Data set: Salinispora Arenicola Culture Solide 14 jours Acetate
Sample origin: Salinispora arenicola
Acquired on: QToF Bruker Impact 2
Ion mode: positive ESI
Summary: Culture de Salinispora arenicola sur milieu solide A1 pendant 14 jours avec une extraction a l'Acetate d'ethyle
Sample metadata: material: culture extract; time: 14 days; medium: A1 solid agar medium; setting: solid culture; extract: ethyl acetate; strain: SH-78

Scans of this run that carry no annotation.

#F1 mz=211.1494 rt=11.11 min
> 50 %: 211.1457 | 10–50 %: 70.0657 / 86.0964 / 98.0598 / 114.0931 / 138.1284 / 154.0734 / 183.1490 | ≤ 10 %: 113.0208 / 155.1606

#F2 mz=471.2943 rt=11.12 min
> 50 %: 277.0839 | 10–50 %: 93.0693 / 105.0708 / 107.0854 / 133.1010 / 133.1089 / 179.1077 / 278.0856 / 278.0954 / 303.0599

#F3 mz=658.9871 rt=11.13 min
> 50 %: 57.0334 / 99.0804 / 157.1225 | 10–50 %: 59.0492 / 117.0915 / 158.1260 / 206.1409 / 215.1642 / 235.1622 / 264.1841

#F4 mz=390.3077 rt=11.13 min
> 50 %: 126.0549 | 10–50 %: 108.0455 | ≤ 10 %: 89.0592 / 91.0540 / 98.9838 / 109.0489 / 127.0591 / 136.0803 / 154.0753 / 201.0489

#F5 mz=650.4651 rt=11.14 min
> 50 %: 99.0806 / 157.1216 | 10–50 %: 57.0335 / 59.0490 / 117.0905 / 175.1339 / 177.1190 / 206.1391 / 215.1640 / 233.1751

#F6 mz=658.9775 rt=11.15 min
> 50 %: 57.0333 / 99.0806 / 157.1223 | 10–50 %: 59.0489 / 115.0752 / 117.0911 / 206.1403 / 215.1651 / 235.1610 / 264.1818

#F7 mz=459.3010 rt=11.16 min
> 50 %: 165.0909 / 263.0668 | 10–50 %: 93.0696 / 105.0722 / 119.0846 / 123.0806 / 147.0802 / 166.0946 / 264.0761 / 457.2726

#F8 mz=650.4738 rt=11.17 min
> 50 %: 157.1218 | 10–50 %: 57.0334 / 59.0494 / 99.0805 / 115.0750 / 117.0906 / 175.1326 / 206.1404 / 215.1649 / 233.1759

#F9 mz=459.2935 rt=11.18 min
> 50 %: 165.0906 / 263.0687 | 10–50 %: 119.0856 / 123.0792 / 137.0960 / 147.0833 / 264.0696 / 457.2771 / 457.2935 | ≤ 10 %: 93.0690

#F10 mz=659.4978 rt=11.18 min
> 50 %: 99.0805 / 157.1219 | 10–50 %: 57.0328 / 101.0960 / 117.0915 / 206.1398 / 215.1665 / 233.1762 / 235.1602 / 264.1804

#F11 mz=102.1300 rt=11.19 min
> 50 %: 102.1278 | 10–50 %: 58.0650 / 59.0601 / 72.0836 / 74.0974 | ≤ 10 %: 46.0640 / 57.0707 / 59.0683 / 60.0628 / 72.0356

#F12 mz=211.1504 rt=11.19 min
> 50 %: 70.0643 / 86.0966 / 98.0603 | 10–50 %: 111.0680 / 114.0908 / 138.1265 / 154.0729 / 155.1531 / 183.1511 / 183.1601

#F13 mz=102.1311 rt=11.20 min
> 50 %: 58.0653 / 102.1276 | 10–50 %: 46.0651 / 59.0604 / 72.0809 / 74.0962 | ≤ 10 %: 58.0111 / 58.9414 / 60.0437 / 100.0781

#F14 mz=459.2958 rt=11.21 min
> 50 %: 165.0917 / 263.0678 | 10–50 %: 79.0534 / 119.0862 / 121.1008 / 123.0804 / 137.0962 / 249.0521 / 264.0710 / 457.2907

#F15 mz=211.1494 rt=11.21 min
> 50 %: 70.0659 / 86.0964 / 98.0601 | 10–50 %: 72.0462 / 94.0682 / 114.0924 / 138.1321 / 154.0736 / 169.0737 / 183.1528

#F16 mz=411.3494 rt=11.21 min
> 50 %: 411.3478 | 10–50 %: 89.0589 / 95.0860 / 119.0881 / 133.0664 / 133.0931 / 135.1161 / 145.1032 / 147.1163 / 149.1357

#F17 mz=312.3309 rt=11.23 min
> 50 %: 200.1998 / 269.1057 / 310.3112 | 10–50 %: 57.0695 / 106.0655 / 114.0914 / 130.1589 / 256.2659 / 270.1077 / 310.3315

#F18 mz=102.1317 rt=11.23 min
> 50 %: 102.1283 | 10–50 %: 46.0650 / 58.0647 / 59.0597 / 74.0962 | ≤ 10 %: 47.0329 / 57.9777 / 72.0806 / 75.0999 / 98.0060

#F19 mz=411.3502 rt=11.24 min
> 50 %: 145.1012 / 411.3478 | 10–50 %: 93.0695 / 106.0131 / 119.0856 / 120.0920 / 130.1560 / 137.1002 / 189.1679 / 277.1704

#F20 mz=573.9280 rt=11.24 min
> 50 %: 89.0592 / 133.0859 | 10–50 %: 45.0333 / 57.0691 / 85.0997 / 97.1017 / 102.0686 / 117.0911 / 144.0770 / 177.1132

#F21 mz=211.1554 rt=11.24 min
> 50 %: 70.0650 / 86.0965 / 98.0602 / 154.0737 | 10–50 %: 114.0910 / 115.0529 / 155.1511 / 164.1312 / 183.1519 / 193.0752

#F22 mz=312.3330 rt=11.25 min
> 50 %: 130.1591 / 200.2009 / 310.3034 / 310.3145 | 10–50 %: 97.1012 / 114.0931 / 201.2084 / 256.2635 / 269.1051 / 269.1140

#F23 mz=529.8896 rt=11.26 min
> 50 %: 89.0591 / 133.0850 | 10–50 %: 45.0334 / 71.0847 / 85.1007 / 133.0967 / 135.0950 / 166.0931 / 177.1124 / 221.1414

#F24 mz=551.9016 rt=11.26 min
> 50 %: 89.0598 / 133.0846 / 177.1131 | 10–50 %: 45.0320 / 85.1016 / 117.0900 / 166.0911 / 166.1040 / 283.1763 / 373.7351

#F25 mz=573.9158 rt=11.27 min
> 50 %: 45.0335 / 89.0608 / 133.0869 / 188.1055 | 10–50 %: 85.1011 / 107.0710 / 157.1219 / 177.1144 / 429.3136 / 439.2584

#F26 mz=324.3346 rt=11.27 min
> 50 %: 98.9832 | 10–50 %: 49.9836 / 57.0699 / 88.0744 / 96.0844 / 114.0910 / 177.1631 / 256.2622 / 257.2661 / 269.1410

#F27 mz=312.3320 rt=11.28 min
> 50 %: 130.1592 / 256.2626 / 310.3146 | 10–50 %: 88.0748 / 95.0832 / 102.0980 / 114.0887 / 200.2008 / 207.0908 / 270.1135

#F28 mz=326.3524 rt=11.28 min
> 50 %: 98.9838 | 10–50 %: 114.0921 / 116.9940 / 256.2619 / 256.2780 / 285.3131 / 307.3251 | ≤ 10 %: 97.1013 / 100.0797 / 174.9906

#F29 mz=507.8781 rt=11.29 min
> 50 %: 89.0600 / 133.0853 | 10–50 %: 45.0321 / 102.0652 / 107.0767 / 188.1008 / 221.1342 / 325.2695 / 341.3432 / 356.0772

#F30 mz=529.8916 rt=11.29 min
> 50 %: 89.0596 / 133.0863 | 10–50 %: 45.0340 / 85.0999 / 166.0277 / 177.1123 / 210.1168 / 232.1338 / 283.1928 / 436.3166

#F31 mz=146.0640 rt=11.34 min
> 50 %: 91.0542 / 118.0650 | 10–50 %: 117.0573 / 146.0601 | ≤ 10 %: 90.0458 / 92.0560 / 95.9533 / 104.0465 / 112.0213 / 121.9680

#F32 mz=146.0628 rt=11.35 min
> 50 %: 91.0549 / 118.0651 | 10–50 %: 117.0566 / 119.0713 / 146.0607 | ≤ 10 %: 90.0467 / 92.0572 / 113.0353 / 121.9664 / 123.9639

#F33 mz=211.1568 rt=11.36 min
> 50 %: 70.0651 / 86.0962 / 98.0596 / 138.1262 | 10–50 %: 81.0845 / 114.0899 / 154.0729 / 166.1224 / 169.0768 / 183.1511

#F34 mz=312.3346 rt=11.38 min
> 50 %: 88.0758 / 102.0905 / 161.1089 / 225.1264 / 269.1090 / 310.3195 | 10–50 %: 55.0542 / 72.0462 / 95.0853 / 213.9971

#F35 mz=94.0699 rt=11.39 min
> 50 %: 53.0398 / 65.0379 | 10–50 %: 51.0144 / 51.0232 / 61.9270 / 77.0393 / 78.0332 / 92.0513

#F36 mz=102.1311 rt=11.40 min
> 50 %: 102.1276 | 10–50 %: 46.0645 / 58.0648 / 59.0614 / 74.0966 | ≤ 10 %: 58.9468 / 60.0447 / 60.0582 / 72.0818 / 98.0078

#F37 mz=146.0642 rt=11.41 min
> 50 %: 91.0543 / 118.0656 | 10–50 %: 89.0388 / 117.0568 | ≤ 10 %: 65.0376 / 92.0593 / 119.0676 / 121.0306 / 132.9721 / 144.0341

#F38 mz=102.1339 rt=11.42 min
> 50 %: 58.0645 / 59.0606 | 10–50 %: 46.0649 / 59.0685 / 72.0827 / 74.0965 | ≤ 10 %: 47.0688 / 57.0541 / 60.0445 / 100.0704

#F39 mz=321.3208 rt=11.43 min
> 50 %: 81.0702 / 83.0855 / 95.0852 / 97.1028 / 109.1027 | 10–50 %: 93.0684 / 110.0602 / 111.1155 / 123.1184 / 303.3102

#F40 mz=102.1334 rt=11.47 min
> 50 %: 58.0654 | 10–50 %: 46.0646 / 59.0599 / 59.0673 / 60.0452 / 72.0809 / 74.0963 | ≤ 10 %: 56.0494 / 56.9121 / 75.0989

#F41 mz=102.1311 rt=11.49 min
> 50 %: 58.0648 / 102.1278 | 10–50 %: 59.0597 / 72.0809 / 74.0964 | ≤ 10 %: 45.0569 / 46.0656 / 60.0630 / 77.1009 / 83.9555

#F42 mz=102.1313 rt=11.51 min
> 50 %: 58.0648 / 102.1281 | 10–50 %: 59.0602 / 74.0961 | ≤ 10 %: 46.0648 / 72.0785 / 72.0842 / 75.1012 / 95.9519 / 96.0054

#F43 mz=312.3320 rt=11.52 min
> 50 %: 46.0644 / 55.0528 / 57.0690 / 114.0969 / 116.1075 / 269.1074 | 10–50 %: 97.0257 / 102.0912 / 185.1010 / 276.8832

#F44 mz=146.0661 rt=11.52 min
> 50 %: 91.0542 / 118.0652 | 10–50 %: 117.0569 | ≤ 10 %: 49.0481 / 65.0382 / 86.0598 / 90.0466 / 92.0575 / 100.1157 / 119.0689

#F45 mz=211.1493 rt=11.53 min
> 50 %: 70.0644 / 86.0960 / 98.0595 / 154.0738 / 183.1483 | 10–50 %: 114.0922 / 138.1269 / 138.1337 / 141.0599 / 169.0809

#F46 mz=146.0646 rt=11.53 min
> 50 %: 91.0537 / 118.0644 | 10–50 %: 90.0465 / 117.0574 | ≤ 10 %: 62.9291 / 86.0591 / 89.0401 / 115.0608 / 119.0696 / 121.9677

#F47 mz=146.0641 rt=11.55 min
> 50 %: 91.0548 / 118.0649 | 10–50 %: 117.0571 / 146.0606 | ≤ 10 %: 89.0368 / 90.0457 / 92.0570 / 95.0482 / 119.0686 / 136.0501

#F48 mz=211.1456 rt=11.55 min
> 50 %: 98.0597 / 211.1422 | 10–50 %: 70.0653 / 86.0953 / 114.0900 / 138.1284 / 154.0749 / 165.1043 / 169.0925 / 183.1496

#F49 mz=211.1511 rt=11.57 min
> 50 %: 70.0649 / 86.0966 / 98.0609 / 183.1523 | 10–50 %: 86.1028 / 121.1112 / 138.1278 / 151.0765 / 154.0731 / 183.0693

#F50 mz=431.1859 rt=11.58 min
> 50 %: 431.1803 | 10–50 %: 45.0353 / 57.0718 / 415.1415 / 415.1610 / 416.1529 / 429.2755 / 429.3119 / 429.3283 | ≤ 10 %: 254.1258

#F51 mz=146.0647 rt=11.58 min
> 50 %: 91.0536 / 118.0654 | 10–50 %: 117.0576 | ≤ 10 %: 56.0497 / 65.0385 / 86.0606 / 89.0379 / 90.0456 / 118.9714 / 119.0700

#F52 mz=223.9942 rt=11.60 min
> 50 %: 132.9597 / 155.9740 / 177.9554 | 10–50 %: 96.9369 / 102.9484 / 116.9766 / 156.9806 / 164.9490 / 171.9719 / 200.9703

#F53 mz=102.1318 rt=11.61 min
> 50 %: 58.0646 / 74.0971 | 10–50 %: 46.0645 / 59.0604 | ≤ 10 %: 47.0693 / 59.0691 / 60.0387 / 72.0791 / 72.0888 / 98.0062

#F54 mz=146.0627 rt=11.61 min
> 50 %: 91.0539 / 118.0650 | 10–50 %: 89.0405 / 117.0570 / 119.0692 / 146.0603 | ≤ 10 %: 62.9300 / 65.0368 / 88.0768 / 121.9672

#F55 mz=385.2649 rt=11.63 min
> 50 %: 338.3431 | 10–50 %: 98.9836 / 102.0115 / 111.1160 / 142.1281 / 160.9941 / 273.1223 / 321.3097 / 327.0898 / 339.3409

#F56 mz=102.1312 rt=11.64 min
> 50 %: 58.0655 / 102.1273 | 10–50 %: 59.0599 / 74.0962 | ≤ 10 %: 46.0650 / 60.0436 / 72.0815 / 82.0150 / 84.0471 / 85.0074

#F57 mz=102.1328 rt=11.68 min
> 50 %: 58.0646 / 59.0605 | 10–50 %: 46.0641 / 72.0804 / 74.0967 | ≤ 10 %: 45.0519 / 60.0441 / 60.0664 / 60.9261 / 75.0983

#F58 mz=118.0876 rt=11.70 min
> 50 %: 60.0443 | 10–50 %: 58.0654 / 59.0681 / 91.0548 / 118.0910 | ≤ 10 %: 55.0542 / 61.0037 / 71.0722 / 72.0797 / 91.9612

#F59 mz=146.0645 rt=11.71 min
> 50 %: 91.0540 / 118.0653 | 10–50 %: 90.0465 / 117.0579 | ≤ 10 %: 65.0376 / 89.0380 / 92.0607 / 93.0618 / 117.9700 / 119.0680

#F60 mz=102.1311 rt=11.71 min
> 50 %: 58.0649 / 102.1277 | 10–50 %: 46.0646 / 59.0602 / 74.0959 | ≤ 10 %: 60.0441 / 60.0645 / 61.0416 / 72.0818 / 75.1009
